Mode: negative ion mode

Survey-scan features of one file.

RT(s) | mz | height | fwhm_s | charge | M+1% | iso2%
973 | 192.895 | 7.1e0 | 7 | - | - | -
973 | 278.986 | 7.1e0 | 15 | - | - | -
973 | 639.479 | 6.1e0 | 16 | - | - | -
973 | 188.886 | 5.1e0 | 12 | - | - | -
973 | 168.989 | 4.1e0 | 7 | - | - | -
974 | 293.179 | 1.2e1 | 8 | - | - | -
975 | 741.441 | 2.2e1 | 7 | - | - | -
975 | 135.899 | 1.3e1 | 22 | - | - | -
975 | 239.865 | 6.1e0 | 8 | - | - | -
976 | 381.708 | 1.0e1 | 9 | - | - | -
976 | 695.437 | 6.3e0 | 4 | - | - | -
976 | 402.714 | 6.1e0 | 10 | - | - | -
977 | 684.499 | 4.1e0 | 9 | - | - | -
978 | 134.893 | 2.6e1 | 9 | - | - | -
978 | 201.858 | 2.4e1 | 16 | - | - | -
978 | 136.895 | 7.4e0 | 5 | - | - | -
978 | 401.704 | 6.1e0 | 10 | - | - | -
979 | 425.360 | 1.5e1 | 7 | - | - | -
979 | 144.925 | 1.1e1 | 12 | - | - | -
981 | 399.708 | 1.3e1 | 8 | - | - | -
981 | 125.899 | 7.1e0 | 12 | - | - | -
982 | 142.880 | 1.3e1 | 11 | - | - | -
982 | 244.826 | 1.0e1 | 6 | - | - | -
982 | 238.867 | 6.1e0 | 11 | - | - | -
982 | 426.372 | 5.1e0 | 9 | - | - | -
983 | 256.822 | 7.7e0 | 17 | - | - | -
983 | 132.869 | 5.1e0 | 15 | - | - | -
984 | 384.713 | 2.1e1 | 11 | - | - | -
984 | 637.141 | 1.6e1 | 10 | - | - | -
984 | 198.865 | 1.3e1 | 9 | - | - | -
984 | 148.900 | 7.1e0 | 9 | - | - | -
985 | 158.896 | 1.3e1 | 16 | - | - | -
986 | 246.821 | 7.1e0 | 6 | - | - | -
986 | 714.536 | 7.1e0 | 6 | - | - | -
987 | 142.885 | 1.6e1 | 14 | - | - | -
987 | 146.892 | 1.0e1 | 15 | - | - | -
988 | 184.862 | 2.5e1 | 27 | - | - | -
988 | 283.781 | 1.4e1 | 45 | - | - | -
988 | 790.221 | 7.1e0 | 18 | - | - | -
988 | 741.165 | 4.1e0 | 9 | - | - | -
989 | 102.932 | 1.3e1 | 33 | - | - | -
989 | 245.816 | 1.1e1 | 10 | - | - | -
989 | 190.887 | 9.1e0 | 19 | - | - | -
989 | 425.362 | 6.1e0 | 8 | - | - | -
989 | 188.877 | 4.1e0 | 10 | - | - | -
990 | 325.184 | 2.2e1 | 20 | - | - | -
990 | 183.864 | 4.1e0 | 9 | - | - | -
991 | 293.176 | 1.7e1 | 10 | - | - | -
991 | 216.853 | 1.6e1 | 6 | - | - | -
991 | 397.225 | 1.2e1 | 18 | - | - | -
991 | 261.815 | 6.1e0 | 7 | - | - | -
992 | 325.190 | 1.7e1 | 15 | - | - | -
992 | 789.219 | 1.2e1 | 15 | - | - | -
992 | 182.866 | 5.1e0 | 7 | - | - | -
993 | 132.924 | 1.1e1 | 17 | - | - | -
993 | 197.858 | 1.0e1 | 12 | - | - | -
993 | 145.895 | 6.1e0 | 8 | - | - | -
994 | 198.863 | 1.9e1 | 8 | - | - | -
994 | 164.894 | 1.3e1 | 6 | - | - | -
994 | 378.698 | 9.1e0 | 13 | - | - | -
994 | 280.767 | 8.1e0 | 8 | - | - | -
994 | 379.712 | 6.1e0 | 17 | - | - | -
994 | 183.854 | 5.6e0 | 8 | - | - | -
994 | 171.881 | 5.1e0 | 8 | - | - | -
995 | 483.625 | 1.3e1 | 15 | - | - | -
995 | 218.826 | 1.2e1 | 10 | - | - | -
995 | 258.987 | 6.1e0 | 11 | - | - | -
996 | 299.778 | 1.8e1 | 40 | - | - | -
996 | 176.841 | 1.0e1 | 11 | - | - | -
996 | 123.906 | 9.1e0 | 6 | - | - | -
996 | 486.290 | 8.1e0 | 16 | - | - | -
996 | 143.897 | 5.1e0 | 9 | - | - | -
997 | 384.715 | 2.5e1 | 5 | - | - | -
997 | 144.886 | 2.4e1 | 16 | - | - | -
997 | 182.866 | 5.1e0 | 7 | - | - | -
998 | 144.924 | 1.4e1 | 11 | - | - | -
998 | 791.221 | 6.1e0 | 6 | - | - | -
998 | 481.647 | 4.1e0 | 7 | - | - | -
999 | 283.788 | 1.3e1 | 9 | - | - | -
1000 | 158.891 | 9.1e0 | 16 | - | - | -
1000 | 368.977 | 6.1e0 | 14 | - | - | -
1001 | 385.708 | 1.4e1 | 13 | - | - | -
1001 | 691.536 | 9.1e0 | 6 | - | - | -
1002 | 297.773 | 5.1e0 | 11 | - | - | -
1003 | 169.985 | 1.3e1 | 5 | - | - | -
1004 | 216.848 | 2.0e1 | 17 | - | - | -
1004 | 180.840 | 8.1e0 | 9 | - | - | -
1005 | 234.824 | 1.6e1 | 14 | - | - | -
1005 | 638.149 | 5.1e0 | 9 | - | - | -
1006 | 185.864 | 1.0e1 | 10 | - | - | -
1007 | 134.896 | 1.7e1 | 29 | - | - | -
1007 | 517.127 | 5.1e0 | 9 | - | - | -
1008 | 713.179 | 2.3e1 | 22 | - | - | -
1009 | 184.866 | 2.5e1 | 13 | - | - | -
1009 | 144.880 | 2.0e1 | 7 | - | - | -
1009 | 156.896 | 1.1e1 | 9 | - | - | -
1010 | 102.936 | 1.0e1 | 21 | - | - | -
1010 | 278.777 | 7.1e0 | 15 | - | - | -
1010 | 100.967 | 3.9e0 | 15 | - | - | -
1011 | 714.183 | 1.8e1 | 8 | - | - | -
